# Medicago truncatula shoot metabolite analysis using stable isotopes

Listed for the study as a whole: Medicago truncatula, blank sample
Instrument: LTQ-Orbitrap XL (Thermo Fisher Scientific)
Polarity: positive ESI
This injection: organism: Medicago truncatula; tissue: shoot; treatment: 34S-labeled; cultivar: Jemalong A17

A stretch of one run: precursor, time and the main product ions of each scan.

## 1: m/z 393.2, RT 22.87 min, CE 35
375.0 <100>; 145.0 <85>; 357.0 <26>; 127.1 <23>; 149.0 <9>; 248.9 <6>; 231.0 <6>; 279.0 <3>; 187.1 <3>; 213.2 <3>; 339.2 <3>; 331.1 <3>; 150.1 <3>; 167.0 <3>; 253.2 <2>; 260.5 <2>; 280.0 <2>; 229.3 <1>; 313.1 <1>; 375.9 <1>

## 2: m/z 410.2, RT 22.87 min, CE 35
392.9 <100>; 375.0 <6>; 145.0 <3>; 357.1 <2>

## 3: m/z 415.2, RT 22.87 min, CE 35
371.3 <100>; 329.3 <7>; 227.2 <2>; 353.4 <1>; 311.3 <1>

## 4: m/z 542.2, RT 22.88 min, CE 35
510.2 <100>; 335.2 <21>; 524.2 <15>; 303.2 <14>; 492.3 <5>; 506.4 <4>; 208.2 <3>; 478.4 <1>

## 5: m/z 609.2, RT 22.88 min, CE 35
271.2 <100>; 591.3 <99>; 219.2 <84>; 590.3 <64>; 572.3 <29>; 573.3 <27>; 577.2 <27>; 400.2 <27>; 565.4 <18>; 466.9 <17>; 592.2 <15>; 447.1 <15>; 547.3 <15>; 563.3 <15>; 562.5 <13>; 529.2 <13>; 518.5 <12>; 485.5 <12>; 581.3 <11>; 471.9 <11>; 203.4 <11>; 361.3 <10>; 599.3 <10>; 189.1 <9>; 584.3 <9>; 294.2 <9>; 576.3 <9>; 542.9 <9>

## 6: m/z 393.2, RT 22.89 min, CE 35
375.1 <100>; 145.0 <82>; 127.0 <27>; 357.1 <19>; 249.1 <7>; 231.1 <5>; 339.2 <4>; 149.1 <4>; 213.1 <4>; 331.2 <4>; 356.5 <3>; 187.0 <2>; 253.2 <2>; 313.3 <1>; 167.1 <1>; 279.1 <1>; 150.0 <1>

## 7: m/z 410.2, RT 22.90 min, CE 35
393.0 <100>; 375.1 <6>; 145.2 <3>; 357.3 <2>

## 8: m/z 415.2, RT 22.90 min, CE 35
371.2 <100>; 329.3 <8>; 353.3 <2>; 227.1 <1>

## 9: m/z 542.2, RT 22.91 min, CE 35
510.2 <100>; 335.1 <24>; 524.2 <16>; 303.2 <13>; 492.3 <6>; 506.3 <4>; 208.2 <3>; 493.2 <1>; 525.1 <1>; 285.3 <1>

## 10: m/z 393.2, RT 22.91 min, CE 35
375.1 <100>; 376.1 <62>; 145.0 <37>; 377.7 <17>; 146.1 <15>; 126.9 <14>; 358.2 <13>; 281.3 <11>; 384.8 <9>; 357.0 <7>; 335.4 <6>; 205.3 <5>; 350.2 <5>; 311.2 <5>; 348.4 <4>; 128.0 <4>; 231.1 <4>; 312.4 <4>; 363.3 <4>; 291.3 <3>; 213.2 <3>; 187.0 <3>; 271.1 <3>; 378.7 <3>; 371.3 <3>; 338.1 <2>; 351.3 <2>; 332.2 <2>

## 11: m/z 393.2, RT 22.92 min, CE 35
375.1 <100>; 145.0 <81>; 127.1 <23>; 357.2 <22>; 249.0 <6>; 231.0 <6>; 213.1 <4>; 339.1 <4>; 149.1 <4>; 356.6 <3>; 331.3 <3>; 187.2 <2>; 279.1 <2>; 313.3 <2>; 253.2 <1>; 373.6 <1>; 167.2 <1>

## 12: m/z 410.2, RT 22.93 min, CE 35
393.0 <100>; 375.1 <6>; 145.0 <3>; 357.2 <2>

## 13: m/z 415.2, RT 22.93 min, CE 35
371.2 <100>; 329.2 <8>; 353.2 <2>; 227.1 <1>

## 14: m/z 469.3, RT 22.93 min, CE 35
413.1 <100>; 451.2 <94>; 251.3 <59>; 425.4 <52>; 412.4 <24>; 446.4 <22>; 439.3 <20>; 250.6 <19>; 161.0 <19>; 441.3 <17>; 293.3 <16>; 393.4 <16>; 309.1 <15>; 423.3 <15>; 364.7 <15>; 394.3 <15>; 409.2 <15>; 307.2 <14>; 388.3 <14>; 452.2 <14>; 383.3 <14>; 415.1 <13>; 381.4 <12>; 427.1 <12>; 453.3 <12>; 405.3 <12>; 460.8 <12>; 349.4 <11>

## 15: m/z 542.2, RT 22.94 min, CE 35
510.2 <100>; 335.2 <23>; 524.2 <15>; 303.2 <13>; 492.3 <6>; 506.3 <5>; 208.1 <3>; 523.6 <2>; 493.2 <1>; 478.3 <1>

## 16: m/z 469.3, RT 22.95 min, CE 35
412.9 <100>; 251.1 <34>; 161.2 <6>; 309.1 <5>; 365.0 <5>; 323.0 <3>; 393.0 <3>; 451.1 <2>; 307.1 <2>; 450.3 <2>; 267.1 <2>; 160.5 <1>; 433.1 <1>; 449.3 <1>; 272.8 <1>; 441.3 <1>

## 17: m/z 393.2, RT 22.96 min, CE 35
375.1 <100>; 145.1 <57>; 357.1 <17>; 127.1 <17>; 231.0 <5>; 249.1 <4>; 339.1 <4>; 331.1 <3>; 213.2 <3>; 187.1 <2>; 376.7 <1>; 150.1 <1>

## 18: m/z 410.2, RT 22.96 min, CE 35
392.9 <100>; 375.1 <7>; 145.2 <3>; 357.1 <3>

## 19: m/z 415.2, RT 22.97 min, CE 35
371.3 <100>; 329.4 <7>; 227.1 <2>; 353.3 <1>

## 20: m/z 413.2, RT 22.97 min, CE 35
251.0 <100>; 309.1 <21>; 395.2 <16>; 308.5 <15>; 369.3 <12>; 301.4 <9>; 266.9 <7>; 273.0 <6>; 233.3 <3>; 247.3 <3>; 215.2 <3>; 396.2 <3>; 377.3 <2>; 403.9 <2>; 394.1 <2>; 343.3 <2>; 165.0 <2>; 197.2 <2>; 290.9 <2>; 381.2 <1>; 147.0 <1>; 129.1 <1>; 255.3 <1>; 189.1 <1>; 191.3 <1>; 325.4 <1>; 397.3 <1>; 385.4 <1>

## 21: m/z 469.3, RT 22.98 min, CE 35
412.9 <100>; 251.1 <33>; 160.9 <7>; 309.1 <5>; 365.0 <4>; 322.9 <4>; 307.1 <2>; 451.2 <2>; 392.9 <2>; 450.3 <2>; 267.1 <1>; 201.1 <1>; 219.2 <1>

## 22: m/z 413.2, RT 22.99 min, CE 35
251.1 <100>; 309.2 <18>; 308.3 <15>; 395.2 <12>; 369.2 <11>; 301.2 <9>; 266.9 <7>; 273.0 <6>; 377.1 <3>; 396.1 <3>; 254.8 <3>; 233.3 <3>; 247.2 <2>; 129.0 <2>; 215.2 <2>; 385.4 <2>; 165.0 <2>; 146.9 <2>; 343.3 <1>; 189.1 <1>; 197.1 <1>; 394.5 <1>; 171.1 <1>; 325.1 <1>; 368.3 <1>; 229.1 <1>; 327.2 <1>

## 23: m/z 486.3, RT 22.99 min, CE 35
468.8 <100>; 412.9 <28>; 477.4 <19>; 425.3 <13>; 467.4 <12>; 454.3 <8>; 449.1 <7>; 441.5 <6>; 424.6 <6>; 478.1 <5>; 411.7 <5>; 251.3 <5>; 306.5 <5>; 448.3 <4>; 462.1 <4>; 470.6 <4>; 450.2 <4>; 443.5 <4>; 387.7 <3>; 440.5 <3>; 325.3 <3>; 324.4 <3>; 366.7 <3>; 383.2 <3>; 428.6 <3>; 427.2 <3>; 417.3 <3>; 391.9 <3>

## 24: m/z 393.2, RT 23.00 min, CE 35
375.1 <100>; 145.0 <58>; 357.2 <20>; 127.0 <16>; 376.5 <7>; 249.0 <6>; 231.0 <5>; 149.1 <4>; 339.1 <3>; 213.2 <3>; 377.2 <3>; 150.2 <3>; 360.5 <2>; 383.8 <2>; 187.1 <2>; 361.2 <2>; 313.2 <2>; 280.1 <2>; 331.3 <1>; 279.1 <1>; 246.1 <1>

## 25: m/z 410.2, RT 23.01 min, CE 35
393.2 <100>; 392.6 <27>; 375.1 <7>; 374.5 <3>; 357.1 <3>; 145.1 <3>; 394.4 <2>; 322.6 <1>; 401.0 <1>; 366.3 <1>; 329.4 <1>; 365.0 <1>

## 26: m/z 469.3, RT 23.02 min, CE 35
412.9 <100>; 251.0 <35>; 161.0 <8>; 323.0 <5>; 309.1 <5>; 364.9 <4>; 450.4 <4>; 451.3 <3>; 201.2 <3>; 306.9 <2>; 423.2 <2>; 449.4 <2>; 433.2 <2>; 219.2 <2>; 266.7 <1>; 220.1 <1>; 452.0 <1>; 202.3 <1>

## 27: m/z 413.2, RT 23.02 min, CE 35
251.0 <100>; 309.1 <22>; 395.2 <18>; 369.3 <12>; 301.2 <9>; 308.4 <9>; 267.1 <5>; 272.8 <5>; 377.1 <5>; 233.3 <3>; 394.6 <3>; 247.1 <3>; 215.1 <3>; 343.3 <3>; 129.0 <2>; 266.4 <2>; 189.1 <2>; 327.4 <2>; 385.5 <2>; 404.4 <2>; 207.1 <2>; 165.0 <2>; 171.0 <2>; 147.1 <2>; 149.1 <1>; 325.4 <1>; 197.0 <1>; 269.2 <1>

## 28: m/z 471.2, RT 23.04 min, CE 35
223.2 <100>; 205.2 <45>; 427.3 <15>; 385.3 <9>; 453.3 <5>; 163.2 <3>; 165.2 <2>; 179.2 <2>; 145.1 <1>; 461.8 <1>; 187.2 <1>; 147.1 <1>; 137.2 <1>

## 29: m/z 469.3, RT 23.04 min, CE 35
452.3 <100>; 461.4 <39>; 453.4 <25>; 426.6 <24>; 441.8 <17>; 438.0 <17>; 454.1 <15>; 409.0 <12>; 389.0 <12>; 447.1 <12>; 413.4 <11>; 424.1 <11>; 434.2 <10>; 343.3 <10>; 309.1 <10>; 290.4 <9>; 425.3 <9>; 410.3 <9>; 414.3 <8>; 294.3 <8>; 406.1 <8>; 448.1 <8>; 430.6 <8>; 350.4 <7>; 281.2 <7>; 375.4 <7>; 407.4 <7>; 356.8 <7>

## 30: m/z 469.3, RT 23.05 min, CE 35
412.9 <100>; 451.1 <37>; 251.2 <33>; 450.1 <29>; 433.2 <19>; 201.1 <18>; 432.1 <18>; 412.3 <15>; 449.2 <13>; 219.1 <11>; 202.1 <11>; 423.3 <9>; 452.1 <9>; 160.9 <7>; 364.8 <7>; 220.1 <6>; 434.2 <6>; 431.1 <5>; 322.9 <5>; 424.2 <5>; 309.2 <5>; 425.3 <5>; 250.4 <4>; 393.1 <4>; 453.3 <4>; 459.7 <4>; 307.0 <4>; 183.2 <3>

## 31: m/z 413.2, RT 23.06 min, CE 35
251.1 <100>; 395.2 <64>; 301.3 <33>; 369.3 <24>; 309.1 <17>; 233.2 <10>; 377.1 <9>; 359.1 <9>; 266.9 <9>; 247.1 <7>; 269.1 <7>; 189.1 <6>; 308.4 <6>; 149.2 <5>; 207.1 <5>; 209.2 <5>; 273.0 <5>; 291.3 <5>; 403.7 <5>; 340.7 <4>; 323.1 <4>; 229.0 <4>; 171.2 <4>; 397.4 <4>; 265.2 <4>; 215.1 <3>; 404.4 <3>; 396.6 <3>

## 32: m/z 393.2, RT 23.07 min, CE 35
375.0 <100>; 145.0 <78>; 357.1 <40>; 127.1 <21>; 376.5 <17>; 339.3 <8>; 231.0 <8>; 149.0 <8>; 377.2 <7>; 249.1 <5>; 383.6 <4>; 361.3 <4>; 150.0 <4>; 187.2 <3>; 360.5 <3>; 281.2 <3>; 213.0 <3>; 384.3 <2>; 369.4 <2>; 280.1 <2>; 347.2 <2>; 331.2 <2>; 372.8 <2>; 168.0 <2>; 247.1 <2>; 167.1 <1>; 246.1 <1>; 151.1 <1>

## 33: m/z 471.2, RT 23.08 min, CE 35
223.2 <100>; 205.2 <29>; 427.2 <13>; 385.2 <6>; 179.1 <5>; 163.1 <4>; 453.3 <3>; 452.7 <2>; 165.1 <2>; 281.3 <2>; 461.5 <2>; 137.1 <2>; 147.1 <1>

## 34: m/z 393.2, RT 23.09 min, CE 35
145.0 <100>; 375.0 <72>; 357.2 <36>; 127.1 <31>; 149.0 <12>; 339.1 <10>; 356.6 <6>; 231.1 <6>; 187.2 <4>; 279.1 <4>; 249.0 <4>; 376.5 <4>; 150.1 <4>; 167.1 <3>; 280.0 <2>; 213.2 <2>; 260.6 <1>; 359.5 <1>; 375.9 <1>

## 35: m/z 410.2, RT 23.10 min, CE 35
393.0 <100>; 392.4 <13>; 375.1 <3>; 145.1 <2>; 357.1 <2>

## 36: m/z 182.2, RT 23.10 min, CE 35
100.0 <100>; 83.1 <9>; 164.0 <6>; 140.8 <5>; 165.1 <2>; 159.0 <2>

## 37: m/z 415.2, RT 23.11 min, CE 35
371.2 <100>; 329.3 <6>; 227.2 <2>; 353.2 <2>

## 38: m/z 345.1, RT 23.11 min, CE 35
206.1 <100>; 313.1 <13>; 140.1 <10>; 204.1 <6>; 327.2 <5>; 331.2 <2>; 122.1 <1>; 300.2 <1>

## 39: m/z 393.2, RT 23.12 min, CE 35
145.0 <100>; 375.0 <67>; 357.0 <42>; 127.1 <29>; 339.3 <7>; 231.1 <7>; 149.1 <5>; 187.1 <4>; 249.1 <4>; 338.6 <2>; 279.0 <2>; 235.3 <1>; 150.0 <1>; 167.1 <1>; 265.0 <1>; 376.0 <1>

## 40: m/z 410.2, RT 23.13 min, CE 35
393.0 <100>; 357.0 <2>; 375.2 <2>; 145.1 <2>

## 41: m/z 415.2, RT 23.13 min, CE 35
371.2 <100>; 329.3 <6>; 227.1 <2>; 353.2 <2>

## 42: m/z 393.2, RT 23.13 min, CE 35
375.1 <100>; 376.1 <86>; 145.0 <62>; 357.0 <37>; 311.2 <24>; 385.0 <19>; 358.0 <17>; 347.2 <16>; 281.3 <15>; 378.0 <15>; 332.5 <14>; 127.1 <14>; 384.2 <13>; 307.1 <12>; 333.4 <12>; 374.3 <12>; 146.0 <12>; 377.0 <12>; 350.4 <11>; 348.3 <9>; 343.1 <9>; 306.2 <8>; 302.6 <8>; 363.4 <8>; 361.4 <7>; 135.0 <7>; 127.9 <7>; 321.2 <7>

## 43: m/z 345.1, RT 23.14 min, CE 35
206.1 <100>; 313.2 <13>; 140.1 <9>; 204.2 <6>; 327.2 <5>; 122.2 <1>; 331.2 <1>; 300.2 <1>

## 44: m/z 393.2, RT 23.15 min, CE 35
145.0 <100>; 375.0 <70>; 357.0 <48>; 127.1 <32>; 339.2 <11>; 231.0 <6>; 187.2 <5>; 149.0 <4>; 249.1 <3>; 167.1 <1>; 213.1 <1>; 376.6 <1>; 253.0 <1>; 279.0 <1>

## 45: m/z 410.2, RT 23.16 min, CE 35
393.2 <100>; 392.5 <31>; 375.3 <3>; 145.1 <2>; 357.2 <2>

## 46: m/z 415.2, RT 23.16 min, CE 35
371.3 <100>; 329.3 <6>; 227.0 <2>; 353.2 <1>

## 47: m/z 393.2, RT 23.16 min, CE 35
375.1 <100>; 376.0 <63>; 144.9 <53>; 357.1 <51>; 358.3 <20>; 281.3 <16>; 311.3 <16>; 384.2 <14>; 126.9 <13>; 377.4 <11>; 380.4 <10>; 348.0 <10>; 145.9 <9>; 385.1 <9>; 363.3 <9>; 361.2 <8>; 312.2 <8>; 333.2 <7>; 351.2 <7>; 331.4 <6>; 335.2 <6>; 307.4 <6>; 352.3 <5>; 237.1 <5>; 364.4 <5>; 316.2 <5>; 339.1 <5>; 187.1 <4>

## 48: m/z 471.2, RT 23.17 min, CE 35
223.2 <100>; 205.2 <19>; 179.2 <9>; 427.3 <5>; 163.2 <4>; 385.3 <3>; 453.2 <2>; 161.0 <2>; 165.2 <2>; 207.2 <1>

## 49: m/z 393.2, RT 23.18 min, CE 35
145.0 <100>; 375.0 <70>; 357.0 <49>; 127.0 <31>; 339.2 <9>; 231.0 <8>; 149.0 <6>; 249.1 <4>; 187.0 <4>; 213.1 <2>; 338.6 <2>; 279.2 <1>; 150.1 <1>; 376.1 <1>; 269.3 <1>; 280.0 <1>; 167.1 <1>; 382.9 <1>; 235.1 <1>

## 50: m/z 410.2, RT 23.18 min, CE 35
393.0 <100>; 375.0 <3>; 145.0 <2>; 357.0 <2>

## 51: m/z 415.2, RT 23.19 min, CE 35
371.2 <100>; 329.3 <6>; 227.2 <2>; 353.3 <1>
